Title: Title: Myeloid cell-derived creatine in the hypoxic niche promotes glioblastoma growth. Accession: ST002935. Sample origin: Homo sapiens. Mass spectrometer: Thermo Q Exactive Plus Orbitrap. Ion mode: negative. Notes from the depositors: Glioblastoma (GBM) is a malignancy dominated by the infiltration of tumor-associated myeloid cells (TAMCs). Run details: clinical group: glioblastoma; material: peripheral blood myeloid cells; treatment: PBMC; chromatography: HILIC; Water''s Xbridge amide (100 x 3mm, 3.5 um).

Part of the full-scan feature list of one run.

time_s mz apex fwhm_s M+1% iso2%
237 185.082 4.7e4 17 - -
237 120.057 2.3e4 38 - -
238 110.976 3.0e5 8 - -
238 119.039 2.5e5 224 - -
238 437.241 8.0e4 10 - -
238 268.049 4.4e4 15 - -
238 66.010 2.1e4 111 - -
238 253.218 2.1e4 21 - -
240 119.031 2.2e5 19 - -
240 119.031 1.7e5 12 - -
240 554.348 1.3e5 8 - -
240 60.018 1.2e5 11 - -
240 154.037 7.1e4 15 - -
240 170.833 4.1e4 104 - -
240 167.837 4.1e4 27 - -
240 157.976 3.7e4 10 - -
240 93.348 1.7e4 17 - -
242 235.954 1.5e5 23 - -
242 159.965 1.0e5 17 - -
242 169.834 5.2e4 19 - -
242 391.286 3.9e4 8 - -
242 241.217 3.9e4 21 - -
242 148.970 3.2e4 11 - -
242 62.001 2.3e4 11 - -
244 143.991 1.1e5 17 - -
244 236.005 1.0e5 21 - -
244 135.895 1.0e5 13 - -
244 225.927 8.0e4 8 - -
244 165.056 7.1e4 10 - -
244 124.984 7.1e4 13 - -
244 163.076 5.1e4 15 - -
244 168.836 3.8e4 48 - -
244 126.056 3.4e4 97 - -
244 123.989 3.4e4 13 - -
246 130.992 1.5e5 15 - -
246 200.023 7.8e4 21 - -
246 137.918 5.3e4 19 - -
246 132.900 4.4e4 16 - -
246 63.993 3.8e4 15 - -
246 99.008 2.1e4 27 - -
